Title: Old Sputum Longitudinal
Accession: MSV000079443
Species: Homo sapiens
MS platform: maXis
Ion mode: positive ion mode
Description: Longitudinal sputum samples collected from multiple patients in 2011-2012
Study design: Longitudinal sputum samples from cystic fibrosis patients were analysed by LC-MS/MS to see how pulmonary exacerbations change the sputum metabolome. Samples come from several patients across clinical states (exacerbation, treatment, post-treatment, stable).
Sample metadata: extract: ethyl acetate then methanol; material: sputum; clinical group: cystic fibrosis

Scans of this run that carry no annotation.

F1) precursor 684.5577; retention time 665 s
peak_list <- data.frame(productMz = c(151.0724, 169.0787, 177.0503, 186.1226, 195.0607, 195.0903, 221.0427, 223.0579, 224.0746, 239.0499, 240.0567, 241.0658, 242.0688, 295.1157, 296.1158, 297.1318, 313.1258, 315.1398, 351.1855, 425.2578, 430.0853, 577.3602),
  ab = c(148, 103, 217, 109, 170, 112, 315, 139, 105, 1000, 172, 253, 156, 213, 139, 224, 114, 119, 105, 166, 103, 168))

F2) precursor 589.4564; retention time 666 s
peak_list <- data.frame(productMz = c(48.0778, 107.0792, 145.1187, 152.1404, 177.1115, 186.1198, 191.1763, 226.9487, 229.1690, 237.1832, 241.0998, 247.1637, 266.1832, 289.1337, 310.1313, 337.2615, 474.3038, 477.3372, 478.3115, 531.4274, 570.9839, 587.4597),
  ab = c(491, 464, 573, 482, 518, 518, 582, 554, 464, 554, 464, 582, 1000, 436, 500, 491, 491, 591, 709, 464, 518, 491))

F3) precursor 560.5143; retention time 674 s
peak_list <- data.frame(productMz = c(156.9805, 163.1396, 248.1628, 256.1556, 264.8835, 288.1291, 293.1966, 324.3466, 329.1296, 374.8335, 375.2458, 422.1781, 444.2686, 462.2096, 477.4100, 479.3072, 511.1811, 557.4958, 557.9556, 558.3881, 558.4423, 558.4927),
  ab = c(758, 807, 726, 661, 822, 613, 613, 613, 678, 935, 742, 855, 742, 597, 1000, 807, 822, 661, 710, 661, 726, 710))

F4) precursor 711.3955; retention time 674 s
peak_list <- data.frame(productMz = c(65.9864, 133.0833, 177.1039, 179.1077, 208.1309, 215.1349, 235.0852, 281.0840, 297.1033, 298.0952, 321.1974, 322.2180, 332.2227, 336.1872, 353.1843, 357.2264, 586.4554, 667.2324, 670.2625, 690.4539, 709.2059, 709.3796),
  ab = c(301, 251, 324, 283, 237, 251, 237, 237, 288, 269, 279, 247, 347, 470, 242, 329, 279, 397, 292, 279, 242, 1000))

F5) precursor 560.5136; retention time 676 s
peak_list <- data.frame(productMz = c(129.9822, 135.1130, 141.0817, 160.1419, 166.0800, 206.0749, 222.2220, 243.9307, 262.2492, 265.0321, 293.1826, 326.2012, 333.1841, 449.3102, 466.1826, 480.3307, 530.5726, 546.4541, 557.3113, 557.4842, 558.4933, 558.5425),
  ab = c(447, 455, 431, 496, 472, 423, 398, 415, 512, 431, 520, 423, 415, 480, 480, 455, 390, 447, 447, 626, 1000, 390))

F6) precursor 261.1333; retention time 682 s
peak_list <- data.frame(productMz = c(123.0965, 130.0597, 133.9664, 149.1075, 162.9874, 175.0600, 187.1144, 207.1051, 220.0924, 222.7807, 223.1371, 232.1178, 233.1071, 243.1490, 245.1136, 246.1270, 248.1287, 249.1389, 255.1857, 256.8889, 258.1245, 259.1323),
  ab = c(817, 817, 783, 867, 750, 667, 683, 1000, 767, 867, 967, 650, 483, 600, 817, 800, 600, 800, 617, 884, 600, 517))

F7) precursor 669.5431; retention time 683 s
peak_list <- data.frame(productMz = c(151.0686, 155.0624, 169.0450, 169.0781, 170.0476, 186.1226, 209.1259, 211.0493, 221.0405, 222.0387, 223.0542, 229.1962, 239.0519, 241.0671, 242.0721, 253.0896, 254.9954, 281.1764, 295.1115, 316.1446, 416.0292, 512.3618),
  ab = c(213, 191, 275, 185, 185, 216, 194, 336, 549, 182, 398, 179, 747, 1000, 457, 194, 191, 315, 250, 185, 265, 188))

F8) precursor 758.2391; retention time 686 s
peak_list <- data.frame(productMz = c(184.0672, 225.0392, 239.0909, 240.0890, 281.0490, 299.0583, 355.0651, 356.0657, 359.0269, 415.0319, 416.0326, 429.0823, 430.0897, 494.3510, 503.1084, 504.1050, 505.1106, 691.5078, 712.3853, 713.3864, 714.3885, 715.3840),
  ab = c(675, 163, 212, 172, 194, 298, 230, 161, 229, 201, 152, 205, 343, 142, 140, 132, 132, 191, 163, 1000, 517, 174))

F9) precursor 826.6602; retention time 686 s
peak_list <- data.frame(productMz = c(146.1130, 157.0954, 161.0929, 184.0679, 204.0213, 217.0949, 257.8144, 263.0868, 279.0821, 281.1812, 307.0782, 308.0805, 325.0910, 326.0950, 343.1011, 355.0766, 455.2310, 554.3998, 567.3401, 646.6221, 664.6172, 773.4973),
  ab = c(296, 189, 172, 614, 183, 175, 197, 166, 307, 192, 783, 420, 1000, 231, 220, 231, 228, 175, 206, 197, 276, 237))

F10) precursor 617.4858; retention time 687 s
peak_list <- data.frame(productMz = c(137.1279, 147.0975, 155.0841, 169.0443, 215.0968, 253.1804, 263.1698, 284.1811, 303.0594, 312.1746, 313.1718, 354.2655, 358.0667, 359.0862, 373.2133, 391.3035, 479.2893, 507.3687, 526.4290, 614.3484, 615.1960, 615.4476),
  ab = c(723, 776, 710, 802, 658, 855, 763, 868, 816, 658, 698, 684, 684, 737, 698, 802, 671, 658, 658, 645, 842, 1000))

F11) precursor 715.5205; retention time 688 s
peak_list <- data.frame(productMz = c(50.8951, 115.0662, 122.0873, 124.9959, 147.0975, 184.0680, 205.1107, 229.1381, 273.1782, 307.2534, 319.1860, 337.1945, 337.2676, 339.1995, 375.2492, 391.2484, 399.1069, 505.3720, 534.9951, 591.2103, 712.3718, 712.6270),
  ab = c(318, 300, 318, 324, 353, 883, 329, 365, 329, 306, 294, 1000, 288, 365, 318, 312, 294, 383, 329, 324, 453, 288))

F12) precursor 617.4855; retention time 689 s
peak_list <- data.frame(productMz = c(149.0414, 151.0716, 177.1027, 194.0847, 195.9963, 227.1005, 268.1276, 281.1721, 288.1961, 302.0615, 313.1939, 361.0490, 441.9977, 446.1525, 489.3150, 505.3508, 535.3029, 601.4623, 613.5729, 614.5195, 615.1396, 615.4651),
  ab = c(682, 909, 863, 833, 863, 818, 666, 651, 697, 788, 1000, 666, 848, 909, 712, 712, 697, 742, 712, 712, 697, 697))

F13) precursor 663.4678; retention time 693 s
peak_list <- data.frame(productMz = c(109.0953, 115.0472, 133.0788, 242.1539, 280.9742, 284.2721, 312.0958, 337.2498, 439.1993, 465.2088, 495.2647, 496.2661, 497.2838, 507.0066, 551.3278, 552.3281, 554.3462, 607.3908, 608.3929, 609.3983, 648.6321, 649.5547),
  ab = c(76, 69, 71, 79, 79, 77, 69, 71, 209, 74, 840, 305, 120, 79, 1000, 377, 119, 871, 569, 177, 78, 68))

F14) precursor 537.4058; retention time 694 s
peak_list <- data.frame(productMz = c(153.1526, 256.2689, 264.2134, 265.2266, 271.2173, 284.2924, 311.2840, 336.8220, 355.1161, 366.1367, 396.9754, 405.0631, 449.3104, 464.4446, 475.3340, 481.2470, 516.5023, 519.4409, 522.5197, 528.1605, 535.3080, 535.4416),
  ab = c(817, 817, 767, 683, 767, 683, 717, 1000, 650, 700, 984, 717, 567, 383, 817, 767, 767, 500, 650, 667, 867, 800))

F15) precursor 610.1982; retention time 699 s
peak_list <- data.frame(productMz = c(147.0595, 149.0387, 167.0515, 221.0797, 239.0913, 240.0918, 281.0477, 285.0046, 286.0066, 299.0583, 300.0579, 344.9702, 355.0678, 356.0686, 357.0657, 358.0648, 373.0765, 400.9834, 415.0350, 416.0389, 417.0327, 489.0486),
  ab = c(72, 113, 124, 255, 302, 116, 184, 269, 73, 331, 141, 83, 1000, 339, 262, 103, 122, 123, 122, 100, 92, 82))

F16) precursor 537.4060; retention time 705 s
peak_list <- data.frame(productMz = c(111.1079, 133.0812, 153.0076, 169.9072, 190.2296, 203.1356, 226.9483, 250.0533, 256.2609, 266.2858, 271.2126, 283.2777, 284.2870, 289.2821, 303.3015, 363.2422, 371.1490, 428.1802, 458.1981, 458.7647, 523.5490, 535.3090),
  ab = c(461, 538, 637, 483, 483, 439, 736, 549, 1000, 494, 571, 593, 780, 648, 736, 450, 439, 549, 703, 747, 571, 461))

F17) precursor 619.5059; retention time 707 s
peak_list <- data.frame(productMz = c(163.1652, 208.1284, 239.1449, 253.1525, 263.1607, 269.2536, 289.1706, 319.2221, 336.9835, 409.1465, 410.1572, 412.1662, 461.2569, 502.9297, 552.4902, 577.3251, 578.3401, 579.3257, 601.4854, 616.6886, 617.4711, 617.5436),
  ab = c(270, 309, 260, 294, 260, 265, 279, 275, 284, 333, 294, 294, 255, 265, 275, 579, 294, 255, 245, 299, 1000, 314))

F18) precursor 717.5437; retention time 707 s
peak_list <- data.frame(productMz = c(122.0238, 184.0676, 185.0760, 193.0888, 219.1636, 249.1356, 265.1397, 298.1816, 337.1929, 410.2539, 432.7333, 456.9344, 480.3538, 551.3367, 607.3903, 631.9495, 649.3051, 657.5098, 663.4575, 708.9581, 714.5685, 715.5019),
  ab = c(113, 1000, 102, 87, 83, 88, 94, 101, 145, 95, 95, 97, 94, 131, 300, 83, 94, 88, 217, 87, 156, 102))

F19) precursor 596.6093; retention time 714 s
peak_list <- data.frame(productMz = c(135.0831, 147.0976, 191.1306, 239.9575, 241.9216, 264.1230, 281.1723, 283.2564, 311.2917, 312.2257, 312.3205, 318.8627, 327.2157, 339.3244, 340.3540, 413.2605, 461.4272, 489.3952, 549.3747, 578.5999, 586.0750, 592.8568),
  ab = c(194, 190, 236, 171, 171, 262, 221, 190, 730, 190, 1000, 167, 190, 194, 369, 163, 182, 194, 217, 316, 167, 236))

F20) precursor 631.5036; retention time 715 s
peak_list <- data.frame(productMz = c(103.0692, 135.0256, 149.0882, 165.1435, 177.1088, 187.1120, 238.2506, 265.9569, 266.1776, 287.2693, 295.1697, 304.9778, 314.1806, 350.8262, 362.2595, 439.3351, 461.2744, 467.4308, 519.3558, 521.3169, 582.0712, 629.4707),
  ab = c(305, 305, 280, 274, 274, 335, 323, 274, 409, 329, 378, 293, 378, 286, 451, 268, 323, 347, 268, 311, 268, 1000))

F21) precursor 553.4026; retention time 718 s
peak_list <- data.frame(productMz = c(158.1093, 179.1238, 229.9704, 263.1928, 264.1943, 264.2720, 313.1770, 314.1788, 314.2069, 315.1768, 316.2924, 347.3648, 375.1882, 389.2368, 421.3775, 464.2395, 545.1305, 550.6249, 551.4241, 551.4848, 551.6323, 551.6811),
  ab = c(76, 84, 98, 143, 84, 79, 1000, 129, 104, 134, 71, 99, 73, 121, 82, 93, 79, 175, 79, 185, 196, 87))

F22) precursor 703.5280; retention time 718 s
peak_list <- data.frame(productMz = c(109.0932, 131.0667, 133.0742, 141.1624, 145.1161, 162.0640, 177.1058, 199.0952, 219.1163, 241.2167, 253.0668, 263.1283, 315.9493, 317.2166, 324.1318, 397.9319, 421.2305, 427.8673, 528.3076, 579.3614, 662.9690, 701.4586),
  ab = c(551, 641, 551, 585, 629, 551, 585, 674, 618, 551, 1000, 776, 551, 652, 652, 539, 551, 585, 596, 764, 618, 832))

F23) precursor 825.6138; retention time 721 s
peak_list <- data.frame(productMz = c(50.9733, 122.0916, 161.1005, 179.1399, 184.0668, 191.1213, 197.9823, 230.1426, 255.0903, 280.1613, 311.2882, 322.1114, 339.2882, 377.1834, 436.2583, 437.0981, 477.3159, 478.3230, 496.8268, 534.3953, 535.3738, 822.5875),
  ab = c(134, 214, 264, 132, 425, 121, 137, 143, 148, 198, 137, 132, 141, 198, 137, 141, 1000, 326, 143, 317, 205, 154))

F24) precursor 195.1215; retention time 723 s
peak_list <- data.frame(productMz = c(107.0623, 110.0891, 118.0430, 122.0504, 124.0787, 135.0990, 136.1075, 138.1180, 149.1271, 150.1261, 151.0503, 151.1261, 153.0276, 153.1113, 163.1273, 164.1352, 167.0590, 179.0577, 181.0680, 181.0862, 182.0894, 183.0820),
  ab = c(421, 467, 495, 486, 365, 1000, 486, 570, 477, 626, 925, 495, 477, 514, 346, 392, 346, 533, 421, 944, 290, 626))

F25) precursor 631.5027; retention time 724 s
peak_list <- data.frame(productMz = c(117.0557, 133.0768, 171.1103, 178.8952, 186.1171, 197.1967, 205.0772, 216.8314, 218.9106, 224.0596, 239.0559, 242.9476, 264.2671, 266.2815, 293.1701, 362.2596, 390.2233, 465.3556, 519.3701, 627.9554, 628.3942, 629.5568),
  ab = c(659, 588, 729, 530, 565, 541, 729, 541, 530, 729, 647, 718, 729, 600, 541, 576, 576, 588, 1000, 600, 612, 576))

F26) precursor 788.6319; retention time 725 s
peak_list <- data.frame(productMz = c(76.0303, 122.0897, 124.0801, 125.1025, 133.0825, 138.0011, 164.8266, 166.1191, 172.1059, 184.0683, 185.0732, 268.7416, 323.2804, 339.2912, 363.1555, 402.8651, 524.3740, 599.4647, 635.3958, 661.4291, 785.5714, 788.6279),
  ab = c(157, 237, 123, 154, 221, 123, 161, 123, 170, 1000, 237, 163, 128, 119, 121, 116, 148, 128, 116, 141, 206, 208))

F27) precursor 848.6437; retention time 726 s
peak_list <- data.frame(productMz = c(99.0748, 184.0698, 186.1213, 220.1221, 226.9424, 284.0110, 330.9810, 362.2045, 365.1221, 369.1209, 371.0997, 420.8842, 454.7685, 471.3317, 626.9587, 631.6801, 683.6295, 697.4787, 808.0092, 845.6113, 846.6115, 848.6388),
  ab = c(589, 558, 1000, 558, 516, 695, 537, 579, 610, 589, 516, 537, 631, 653, 642, 568, 579, 610, 758, 863, 579, 558))

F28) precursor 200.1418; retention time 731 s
peak_list <- data.frame(productMz = c(53.9432, 115.0492, 116.0587, 134.0951, 154.0576, 155.0519, 157.0701, 158.0916, 159.0896, 168.0551, 168.0793, 169.0692, 170.0853, 171.0994, 172.0845, 174.1105, 182.0880, 183.0961, 184.0954, 185.1102, 186.1124, 200.1407),
  ab = c(357, 286, 292, 382, 271, 281, 322, 613, 266, 246, 317, 1000, 498, 246, 246, 337, 452, 548, 256, 492, 256, 488))

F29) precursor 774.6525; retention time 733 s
peak_list <- data.frame(productMz = c(137.0977, 177.1109, 184.0683, 185.0695, 216.1253, 226.9553, 237.1488, 264.1715, 272.0090, 272.2092, 291.2138, 299.1748, 329.0898, 349.2545, 357.0685, 418.9303, 427.9492, 464.7708, 551.0546, 647.0011, 709.5450, 771.6576),
  ab = c(104, 100, 1000, 261, 113, 109, 111, 115, 111, 102, 95, 104, 89, 86, 170, 86, 86, 89, 97, 81, 113, 95))

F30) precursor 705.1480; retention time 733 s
peak_list <- data.frame(productMz = c(156.9779, 163.0633, 184.0669, 215.1349, 226.9453, 237.1580, 243.8097, 264.2620, 297.2816, 306.8979, 319.2678, 333.1880, 339.2804, 361.2159, 484.2766, 541.4896, 563.5287, 564.5399, 566.5554, 661.9954, 702.4667, 703.5034),
  ab = c(357, 396, 783, 527, 481, 388, 558, 458, 450, 403, 458, 357, 403, 442, 364, 403, 411, 357, 364, 450, 364, 1000))

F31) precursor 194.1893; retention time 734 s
peak_list <- data.frame(productMz = c(99.1221, 110.0864, 121.0191, 121.0782, 123.0941, 133.1040, 139.0780, 148.1056, 149.0563, 150.0880, 150.1192, 151.0523, 151.1110, 151.1265, 151.9977, 167.0714, 178.0615, 179.0731, 181.0833, 182.0809, 192.1690),
  ab = c(283, 365, 372, 262, 290, 186, 331, 372, 283, 241, 1000, 896, 324, 303, 441, 255, 441, 228, 662, 407, 228))

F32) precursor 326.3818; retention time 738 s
peak_list <- data.frame(productMz = c(107.9629, 109.0892, 141.0939, 159.1093, 206.8159, 210.9305, 212.1227, 223.7914, 239.1788, 241.1088, 246.7454, 258.1053, 261.1250, 263.1285, 264.1784, 268.2654, 268.3012, 287.0567, 307.0798, 315.7870, 324.1465, 324.2253),
  ab = c(700, 271, 786, 629, 472, 457, 1000, 557, 271, 443, 615, 500, 500, 929, 757, 657, 371, 700, 900, 857, 529, 600))

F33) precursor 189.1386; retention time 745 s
peak_list <- data.frame(productMz = c(47.9151, 100.9532, 110.8691, 117.1246, 118.9621, 128.9572, 130.0553, 131.0510, 145.0717, 146.0887, 157.0791, 158.0896, 159.0848, 161.0982, 163.1273, 169.0837, 171.0844, 172.0932, 173.1048, 174.1110, 175.1140, 187.1192),
  ab = c(337, 263, 274, 337, 274, 269, 326, 274, 406, 297, 411, 286, 1000, 371, 314, 332, 594, 332, 491, 903, 789, 474))

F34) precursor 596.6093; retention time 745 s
peak_list <- data.frame(productMz = c(117.0514, 133.0791, 137.1307, 147.1173, 171.9754, 177.1035, 179.0629, 273.1627, 276.1798, 295.2074, 311.2908, 312.3207, 313.3255, 330.3262, 341.3558, 389.2611, 395.2227, 415.2665, 535.3421, 545.3685, 572.9586, 594.6909),
  ab = c(721, 484, 680, 608, 505, 557, 443, 454, 515, 546, 649, 887, 1000, 526, 454, 495, 474, 587, 526, 495, 433, 484))

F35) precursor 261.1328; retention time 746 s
peak_list <- data.frame(productMz = c(135.0836, 135.9754, 142.0625, 179.0685, 200.1077, 205.0889, 206.1131, 219.0905, 219.1818, 222.1224, 222.1817, 227.1126, 230.8198, 231.1040, 235.1289, 244.1091, 245.1017, 246.1276, 247.1055, 248.1222, 249.1320, 259.1236),
  ab = c(449, 360, 742, 641, 730, 461, 573, 708, 652, 629, 719, 674, 573, 427, 483, 506, 528, 371, 472, 1000, 405, 449))

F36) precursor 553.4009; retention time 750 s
peak_list <- data.frame(productMz = c(107.9783, 144.1008, 151.1746, 173.1088, 263.2405, 265.2961, 270.3252, 299.1159, 311.3588, 313.1660, 313.2401, 314.2413, 315.2509, 327.2613, 332.3055, 371.1709, 376.2983, 495.5530, 550.7324, 550.9235, 551.5589, 551.7295),
  ab = c(153, 200, 180, 122, 380, 142, 169, 132, 156, 166, 1000, 159, 125, 136, 125, 149, 125, 237, 424, 146, 200, 247))

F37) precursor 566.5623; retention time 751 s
peak_list <- data.frame(productMz = c(157.0144, 157.1182, 211.2400, 213.0310, 226.9907, 250.2936, 252.3139, 253.3152, 264.3120, 265.3183, 282.3294, 283.3369, 284.3573, 290.1102, 324.9616, 418.3441, 435.3413, 526.9290, 530.6259, 550.6667, 551.3907, 564.7094),
  ab = c(188, 127, 130, 102, 127, 119, 544, 193, 1000, 146, 133, 102, 110, 105, 113, 124, 102, 130, 138, 122, 122, 133))

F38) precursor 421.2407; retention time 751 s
peak_list <- data.frame(productMz = c(106.0782, 107.9803, 112.0879, 120.9835, 133.0036, 147.0051, 158.9863, 161.1594, 172.1024, 208.2029, 221.0932, 222.0994, 239.1017, 247.2025, 302.9445, 309.1823, 321.2002, 330.1653, 339.1118, 377.2987, 402.3315, 419.3510),
  ab = c(523, 375, 406, 406, 328, 812, 391, 352, 414, 336, 656, 297, 336, 312, 289, 328, 1000, 352, 312, 344, 320, 688))

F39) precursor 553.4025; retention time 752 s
peak_list <- data.frame(productMz = c(155.1714, 193.1886, 223.0601, 233.8764, 236.9259, 255.1383, 260.1585, 263.2051, 286.0264, 300.0539, 301.2060, 313.1785, 314.0644, 314.1770, 315.1820, 329.2568, 342.1127, 449.2234, 496.8275, 550.6340, 551.6172, 551.6870),
  ab = c(121, 147, 150, 158, 144, 130, 121, 175, 141, 127, 127, 1000, 141, 396, 121, 192, 150, 147, 133, 226, 127, 133))

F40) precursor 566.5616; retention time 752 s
peak_list <- data.frame(productMz = c(98.9818, 121.0983, 129.9850, 148.9328, 177.0850, 208.9101, 236.2408, 237.0546, 241.0998, 252.2686, 264.0268, 264.2643, 265.2676, 265.9571, 275.3307, 282.2822, 284.3197, 292.9522, 485.2374, 497.0094, 530.5151, 543.9803),
  ab = c(100, 130, 143, 109, 191, 114, 102, 123, 116, 157, 107, 1000, 302, 125, 143, 180, 114, 136, 100, 116, 134, 130))

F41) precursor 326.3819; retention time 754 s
peak_list <- data.frame(productMz = c(85.9842, 107.9596, 161.0855, 180.9634, 186.2174, 211.2486, 237.1064, 309.2523, 324.1627),
  ab = c(163, 735, 898, 735, 755, 817, 898, 1000, 1000))

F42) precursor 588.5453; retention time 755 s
peak_list <- data.frame(productMz = c(107.9598, 115.0433, 159.1272, 177.1037, 179.0711, 203.1645, 217.0983, 238.1496, 282.9696, 284.2797, 337.2143, 396.1531, 405.2171, 413.2584, 451.9604, 507.1784, 544.6306, 574.5222, 580.6855, 585.4705, 585.5075, 586.3779),
  ab = c(666, 841, 873, 746, 381, 746, 524, 857, 714, 857, 1000, 571, 793, 571, 587, 746, 841, 508, 571, 682, 730, 905))

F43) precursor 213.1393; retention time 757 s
peak_list <- data.frame(productMz = c(115.0476, 130.9396, 131.0717, 146.0552, 160.0622, 167.0674, 169.0713, 170.0806, 171.0845, 171.1028, 172.1121, 181.0709, 182.0937, 183.0895, 184.0930, 186.0844, 196.1005, 197.0977, 198.1093, 199.1208, 200.1021, 211.1187),
  ab = c(345, 197, 215, 224, 256, 265, 637, 269, 215, 233, 233, 202, 220, 395, 628, 1000, 408, 202, 413, 260, 220, 624))

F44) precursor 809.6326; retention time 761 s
peak_list <- data.frame(productMz = c(184.0686, 189.0819, 211.0897, 243.1709, 264.2668, 267.0793, 282.2669, 285.0965, 289.0559, 295.0775, 307.0766, 308.0844, 310.2084, 325.0883, 337.2724, 339.7066, 381.1548, 382.1590, 391.2047, 438.2295, 495.3120, 807.5591),
  ab = c(493, 212, 223, 209, 226, 312, 202, 216, 209, 199, 1000, 308, 209, 784, 257, 212, 712, 277, 212, 199, 233, 199))

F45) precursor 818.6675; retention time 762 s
peak_list <- data.frame(productMz = c(133.0838, 161.1109, 184.0699, 215.1415, 233.1772, 238.0635, 249.1204, 276.1138, 337.7076, 416.2566, 428.4159, 429.2523, 451.6938, 518.2511, 548.3371, 576.3833, 636.1839, 660.5273, 706.5316, 727.4013, 785.6304, 815.6215),
  ab = c(371, 387, 1000, 621, 379, 444, 468, 419, 492, 387, 371, 452, 516, 395, 371, 371, 395, 557, 387, 436, 387, 444))

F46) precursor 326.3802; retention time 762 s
peak_list <- data.frame(productMz = c(107.9577, 116.0463, 116.0655, 126.0859, 145.1188, 162.1252, 184.8896, 213.0078, 217.8846, 226.0804, 241.8759, 243.8758, 245.8790, 253.1403, 267.1265, 268.2560, 307.0977, 307.1431, 310.1840),
  ab = c(729, 729, 1000, 678, 627, 796, 881, 966, 627, 848, 729, 627, 881, 915, 610, 932, 865, 339, 119))

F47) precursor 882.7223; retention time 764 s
peak_list <- data.frame(productMz = c(155.0648, 184.0734, 189.0846, 208.1372, 255.1224, 263.0917, 281.1449, 307.0781, 325.0887, 332.1983, 362.1477, 365.2020, 378.1698, 379.1458, 381.1523, 437.7769, 454.2892, 473.2948, 509.3757, 511.2765, 622.3990, 815.6108),
  ab = c(139, 175, 139, 220, 144, 175, 139, 357, 463, 142, 182, 142, 215, 157, 1000, 165, 157, 152, 157, 187, 142, 192))

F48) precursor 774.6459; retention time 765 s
peak_list <- data.frame(productMz = c(99.9720, 133.0423, 165.0923, 177.1087, 180.0466, 184.0681, 186.0681, 193.1248, 217.1156, 219.9508, 265.1917, 267.1554, 281.1280, 322.3187, 370.1229, 385.2751, 429.0571, 453.9413, 712.5015, 731.4949, 771.5789, 774.6393),
  ab = c(166, 151, 146, 151, 157, 1000, 157, 137, 174, 137, 149, 160, 134, 146, 146, 143, 154, 189, 151, 160, 269, 186))

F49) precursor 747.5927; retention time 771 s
peak_list <- data.frame(productMz = c(103.0753, 135.1111, 146.9460, 158.0871, 163.1450, 183.0975, 184.0674, 197.2246, 236.1210, 267.0840, 282.9357, 334.3192, 411.2502, 438.7805, 495.2852, 605.5542, 605.6080, 633.4190, 637.4685, 663.4824, 693.4648, 745.5602),
  ab = c(108, 106, 85, 103, 110, 89, 1000, 83, 96, 94, 83, 111, 104, 97, 108, 83, 101, 99, 89, 137, 90, 665))

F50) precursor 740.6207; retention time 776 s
peak_list <- data.frame(productMz = c(113.1216, 184.0681, 206.9412, 221.0404, 237.1485, 239.0502, 240.0503, 241.0693, 257.0607, 258.0693, 259.0788, 268.1538, 333.1659, 351.1754, 369.1834, 393.1473, 527.4471, 536.4960, 617.6556, 681.4787, 683.4529, 684.4698),
  ab = c(94, 427, 97, 190, 93, 1000, 294, 89, 745, 161, 139, 91, 93, 88, 203, 97, 89, 96, 94, 123, 101, 105))

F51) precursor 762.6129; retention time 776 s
peak_list <- data.frame(productMz = c(60.0366, 117.0854, 133.0740, 146.1086, 146.9744, 184.0678, 185.1459, 203.1776, 225.0396, 240.2623, 240.9876, 339.2980, 350.2252, 373.1516, 420.3359, 430.1081, 461.2599, 619.5161, 707.4774, 727.7307, 759.5604, 760.5618),
  ab = c(279, 256, 256, 395, 246, 1000, 260, 251, 288, 256, 274, 251, 260, 288, 293, 279, 251, 270, 260, 265, 554, 330))

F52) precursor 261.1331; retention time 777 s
peak_list <- data.frame(productMz = c(66.0447, 73.9334, 107.9595, 133.0812, 147.0616, 178.1134, 211.1240, 225.0938, 230.1214, 230.1636, 232.1116, 232.8487, 244.0990, 245.1228, 247.1193, 248.1211, 249.1135, 259.1257, 261.1327),
  ab = c(389, 622, 534, 456, 411, 267, 133, 400, 389, 566, 378, 589, 233, 544, 566, 544, 167, 367, 1000))

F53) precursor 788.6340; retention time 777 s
peak_list <- data.frame(productMz = c(91.9531, 122.0919, 133.0880, 157.9868, 164.0992, 173.0820, 173.1460, 184.0685, 258.8215, 313.1935, 331.1795, 339.2844, 421.3204, 455.3152, 477.1844, 485.3241, 599.5027, 602.5121, 605.5469, 611.4377, 637.4864, 639.4957),
  ab = c(61, 73, 92, 64, 84, 85, 59, 1000, 82, 77, 73, 61, 62, 66, 66, 65, 60, 79, 61, 80, 186, 61))

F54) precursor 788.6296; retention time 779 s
peak_list <- data.frame(productMz = c(59.9105, 106.0600, 117.0880, 122.0874, 161.1058, 164.0918, 173.0768, 184.0700, 185.0720, 239.0898, 250.1671, 320.7600, 337.2652, 357.1599, 499.7497, 552.3647, 606.5537, 637.4803, 638.4810, 639.4847, 653.3442, 788.6252),
  ab = c(106, 124, 129, 105, 101, 101, 211, 1000, 160, 122, 127, 114, 139, 106, 101, 106, 122, 169, 97, 125, 120, 190))

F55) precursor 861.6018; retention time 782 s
peak_list <- data.frame(productMz = c(129.9824, 136.1071, 243.1052, 246.0736, 247.2579, 306.1144, 307.0796, 312.0677, 322.8721, 355.0640, 374.1522, 381.1566, 391.8394, 443.2880, 465.3675, 487.3246, 794.5616, 794.5983, 796.6073, 857.6158, 858.5344, 859.6138),
  ab = c(510, 551, 520, 612, 602, 490, 520, 469, 500, 459, 480, 561, 541, 490, 459, 490, 530, 734, 836, 939, 490, 1000))

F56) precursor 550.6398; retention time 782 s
peak_list <- data.frame(productMz = c(129.9801, 148.0935, 158.9610, 161.0170, 177.1375, 177.9992, 211.0719, 236.9223, 241.0992, 263.1927, 265.9532, 283.2733, 304.0364, 313.1762, 314.1800, 343.1983, 355.0715, 390.3758, 490.3069, 514.3032, 515.2692, 526.2151),
  ab = c(500, 511, 564, 521, 649, 532, 596, 489, 532, 564, 489, 447, 564, 1000, 489, 521, 479, 670, 489, 574, 457, 489))

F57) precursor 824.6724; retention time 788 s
peak_list <- data.frame(productMz = c(72.9122, 98.9757, 158.9612, 184.0691, 186.0725, 226.9424, 243.0869, 259.1482, 279.0845, 288.9237, 297.0936, 297.2684, 309.1402, 381.1531, 409.2213, 437.2063, 481.3396, 763.5807, 822.6321),
  ab = c(46, 47, 49, 1000, 69, 57, 46, 42, 156, 40, 155, 48, 49, 59, 42, 65, 40, 45, 50))

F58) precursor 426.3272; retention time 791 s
peak_list <- data.frame(productMz = c(104.1018, 154.0454, 240.0238, 258.0320, 264.2657, 264.2946, 307.2195, 313.2035, 321.2061, 322.2112, 331.2185, 339.2206, 340.2166, 345.2045, 357.2295, 362.2531, 387.3824, 395.2931, 396.7841, 417.3116, 417.8120, 421.1611),
  ab = c(468, 262, 404, 363, 614, 307, 262, 266, 371, 532, 303, 468, 386, 348, 517, 288, 311, 270, 300, 846, 1000, 333))

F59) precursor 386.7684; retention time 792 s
peak_list <- data.frame(productMz = c(174.1239, 175.0913, 185.0921, 232.9246, 247.1109, 259.0584, 266.1222, 268.0664, 296.2024, 299.1804, 303.1834, 313.2022, 314.2053, 325.8067, 331.2145, 332.2134, 349.2250, 364.2486, 364.7482, 372.2843, 376.7687, 380.2574),
  ab = c(337, 349, 380, 313, 331, 404, 410, 361, 331, 331, 410, 1000, 325, 319, 819, 657, 440, 367, 398, 385, 789, 374))

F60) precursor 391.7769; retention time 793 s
peak_list <- data.frame(productMz = c(104.0985, 110.0701, 201.0991, 239.1387, 259.1033, 312.1874, 313.2029, 321.2045, 325.2008, 327.2197, 331.2077, 339.2191, 343.2073, 357.2237, 359.2303, 362.1510, 362.2570, 369.2019, 371.2585, 380.2624, 384.2640, 385.9859),
  ab = c(448, 323, 332, 556, 332, 360, 467, 514, 435, 351, 369, 477, 444, 556, 397, 318, 622, 472, 1000, 729, 351, 336))
